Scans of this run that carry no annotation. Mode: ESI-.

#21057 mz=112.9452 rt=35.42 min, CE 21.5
(68.994,100)

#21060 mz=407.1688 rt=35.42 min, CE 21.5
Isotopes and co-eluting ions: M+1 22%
(68.994,4), (112.984,100)

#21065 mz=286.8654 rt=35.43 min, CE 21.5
(112.984,13), (160.888,9), (254.875,100), (255.875,5)

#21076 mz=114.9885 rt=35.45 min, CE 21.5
(55.904,3), (57.033,5), (68.994,100), (71.012,8), (77.060,4), (97.930,6), (99.924,38), (114.988,11)

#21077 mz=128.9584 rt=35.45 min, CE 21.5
(61.987,23), (85.028,100), (101.023,24)

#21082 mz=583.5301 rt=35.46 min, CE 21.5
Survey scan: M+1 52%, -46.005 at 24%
(66.982,1), (71.973,2), (84.922,2), (91.020,4), (133.068,3), (144.922,2), (488.535,2), (491.483,3), (505.407,2), (583.529,100)

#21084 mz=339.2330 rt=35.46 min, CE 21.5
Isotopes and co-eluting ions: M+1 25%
(163.112,4), (339.233,100)

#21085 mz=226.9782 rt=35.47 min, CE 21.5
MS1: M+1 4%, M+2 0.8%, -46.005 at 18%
(68.994,8), (112.984,100)

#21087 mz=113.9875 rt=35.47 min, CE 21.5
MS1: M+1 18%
(57.033,3), (59.049,6), (68.994,100), (69.998,83), (113.988,17)

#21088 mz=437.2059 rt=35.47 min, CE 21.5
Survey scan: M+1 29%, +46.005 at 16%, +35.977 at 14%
(68.994,9), (112.984,100)

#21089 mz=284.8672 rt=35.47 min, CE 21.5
(112.984,9), (158.889,11), (252.877,100)

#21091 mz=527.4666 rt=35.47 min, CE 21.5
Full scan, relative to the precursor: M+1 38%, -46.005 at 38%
(71.082,4), (91.021,2), (93.017,2), (112.984,3), (150.960,1), (152.119,1), (199.851,1), (212.912,1), (215.936,1), (232.746,1), (241.913,3), (435.420,2), (527.467,100)

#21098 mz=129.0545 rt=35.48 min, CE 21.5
(61.987,58), (62.058,21), (85.028,100)

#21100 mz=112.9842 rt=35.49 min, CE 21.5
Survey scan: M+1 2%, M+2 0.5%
(68.994,100), (112.984,10)

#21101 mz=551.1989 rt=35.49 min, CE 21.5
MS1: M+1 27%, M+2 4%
(68.994,11), (112.984,100)

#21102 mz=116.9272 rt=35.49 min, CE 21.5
(59.012,1), (71.049,1), (73.028,5), (99.924,11), (100.924,1), (116.927,100)

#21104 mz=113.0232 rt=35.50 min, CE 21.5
(68.994,100)

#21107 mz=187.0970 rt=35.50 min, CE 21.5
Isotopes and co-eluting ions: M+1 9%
(59.012,3), (99.925,11), (100.932,3), (112.985,2), (115.919,5), (116.927,4), (125.096,51), (126.100,4), (129.054,3), (129.935,3), (142.897,19), (142.942,2), (143.898,30), (158.892,29), (159.893,36), (169.087,3), (175.942,2), (187.097,100)

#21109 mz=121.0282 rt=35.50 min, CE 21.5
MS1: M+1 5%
(70.478,19), (73.339,2), (80.464,2), (88.641,3), (104.377,2), (121.028,100)

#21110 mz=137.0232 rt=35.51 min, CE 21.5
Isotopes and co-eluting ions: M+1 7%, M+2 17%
(93.033,100), (108.020,17), (137.023,86)

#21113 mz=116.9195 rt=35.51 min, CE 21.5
(71.049,11), (73.028,43), (99.924,100), (100.924,6)

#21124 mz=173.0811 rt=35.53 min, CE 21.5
(52.897,3), (59.012,15), (76.957,6), (78.953,10), (111.080,56), (112.984,15), (127.111,7), (129.054,3), (129.091,5), (155.071,4), (155.886,5), (156.894,5), (173.081,100)

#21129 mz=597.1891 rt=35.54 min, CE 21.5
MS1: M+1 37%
(91.021,8), (98.901,4), (100.086,3), (100.932,15), (106.034,4), (112.984,21), (115.919,38), (133.068,7), (158.975,100), (505.499,5), (532.156,4)

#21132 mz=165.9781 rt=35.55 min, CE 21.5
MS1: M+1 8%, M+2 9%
(57.975,1), (134.006,1), (165.978,100)

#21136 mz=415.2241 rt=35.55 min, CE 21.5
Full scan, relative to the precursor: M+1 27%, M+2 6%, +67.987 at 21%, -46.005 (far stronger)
(93.941,46), (112.984,52), (114.838,48), (212.910,100), (213.911,90)

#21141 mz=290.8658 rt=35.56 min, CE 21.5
(70.925,3), (164.888,11), (258.876,100), (290.866,3)

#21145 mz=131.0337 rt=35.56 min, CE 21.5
(70.004,23), (70.008,100), (85.064,40), (87.044,86), (113.925,19), (124.089,11), (131.034,40)

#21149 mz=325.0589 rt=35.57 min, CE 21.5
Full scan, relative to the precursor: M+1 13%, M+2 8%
(112.984,1), (161.017,1), (162.025,31), (163.032,15), (325.059,100)

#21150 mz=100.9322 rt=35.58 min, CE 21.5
(57.033,4), (100.932,100)

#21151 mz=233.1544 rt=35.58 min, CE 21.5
(68.994,1), (100.925,1), (101.924,1), (112.984,10), (116.920,1), (137.003,2), (138.999,26), (144.951,1), (157.884,6), (158.884,4), (158.893,4), (158.931,1), (159.893,7), (176.942,2), (188.942,8), (189.942,1), (200.865,5), (200.939,24), (201.865,4), (201.940,25), (215.155,1), (233.152,100)

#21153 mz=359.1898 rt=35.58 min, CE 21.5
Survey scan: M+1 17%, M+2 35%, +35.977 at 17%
(65.954,20), (112.984,71), (233.165,100), (243.013,21), (264.266,21), (268.715,23), (295.181,55)

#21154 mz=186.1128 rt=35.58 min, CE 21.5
(54.965,3), (70.955,10), (70.960,6), (112.984,4), (125.096,59), (126.099,4), (142.897,22), (158.892,28), (163.883,3), (186.113,100)

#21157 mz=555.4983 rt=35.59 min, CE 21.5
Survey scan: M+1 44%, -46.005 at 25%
(91.021,4), (133.068,2), (151.163,1), (215.133,1), (279.848,1), (362.933,1), (397.031,1), (463.453,5), (555.498,100)

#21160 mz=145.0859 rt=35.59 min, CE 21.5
(83.049,30), (99.080,23), (99.924,6), (100.932,32), (101.059,37), (115.919,100), (116.919,13), (145.086,23)

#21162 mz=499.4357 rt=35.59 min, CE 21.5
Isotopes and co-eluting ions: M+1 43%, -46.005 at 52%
(91.020,3), (112.984,7), (125.096,2), (128.825,1), (407.390,4), (478.385,2), (499.435,100)

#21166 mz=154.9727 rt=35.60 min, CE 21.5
(58.990,11), (60.986,29), (68.994,18), (112.984,100)

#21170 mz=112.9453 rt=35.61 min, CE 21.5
(68.994,100)

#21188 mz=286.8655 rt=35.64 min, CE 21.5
(70.971,7), (70.976,8), (112.984,14), (160.888,9), (254.875,100), (254.902,5), (255.877,6), (286.866,4)

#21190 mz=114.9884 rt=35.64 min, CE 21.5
(68.994,100), (71.012,10), (97.930,9), (99.924,32), (114.988,10)

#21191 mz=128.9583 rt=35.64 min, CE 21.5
(61.987,30), (85.028,100), (101.023,25)

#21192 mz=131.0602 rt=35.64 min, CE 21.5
(72.921,3), (80.096,3), (85.064,8), (87.044,19), (99.925,3), (113.925,6), (131.060,100)

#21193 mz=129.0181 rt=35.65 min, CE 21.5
(61.987,24), (85.028,100), (85.938,25), (101.023,30), (129.018,59)

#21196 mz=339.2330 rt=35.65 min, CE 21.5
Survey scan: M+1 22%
(163.112,4), (339.233,100)

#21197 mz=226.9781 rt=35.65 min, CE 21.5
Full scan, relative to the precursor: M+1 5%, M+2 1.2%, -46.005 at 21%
(68.994,8), (112.984,100)

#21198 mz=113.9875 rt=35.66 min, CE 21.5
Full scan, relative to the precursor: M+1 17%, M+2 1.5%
(59.049,6), (68.994,100), (69.998,87), (113.988,19)

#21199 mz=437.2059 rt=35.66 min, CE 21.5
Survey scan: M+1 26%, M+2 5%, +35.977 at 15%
(68.994,8), (112.984,100)

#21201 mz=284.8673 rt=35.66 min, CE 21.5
(69.027,27), (69.031,16), (112.984,6), (158.890,12), (252.877,100), (284.867,3)

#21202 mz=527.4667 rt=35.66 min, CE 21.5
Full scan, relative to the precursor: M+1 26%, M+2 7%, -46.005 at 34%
(88.031,1), (93.016,2), (112.984,2), (212.910,2), (241.913,4), (249.143,1), (433.811,1), (435.421,2), (447.752,1), (505.420,1), (527.466,100)

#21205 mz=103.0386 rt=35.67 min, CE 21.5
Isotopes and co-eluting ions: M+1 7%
(55.332,4), (57.033,100), (59.049,26), (59.630,5), (64.786,5), (70.253,45), (103.039,21)

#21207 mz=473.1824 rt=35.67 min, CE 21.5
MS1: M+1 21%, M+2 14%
(68.994,12), (112.984,100), (442.253,5)

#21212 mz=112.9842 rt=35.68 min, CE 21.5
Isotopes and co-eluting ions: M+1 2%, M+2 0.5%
(68.994,100), (112.984,9)

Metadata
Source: Solanum lycopersicum
Mass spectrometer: Thermo Q Exactive Plus Orbitrap
Extract: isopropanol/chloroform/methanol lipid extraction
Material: roots
Method: C30 reversed phase, negative mode
Strain: Moneymaker
Treatment: control (no waterlogging)
Dataset: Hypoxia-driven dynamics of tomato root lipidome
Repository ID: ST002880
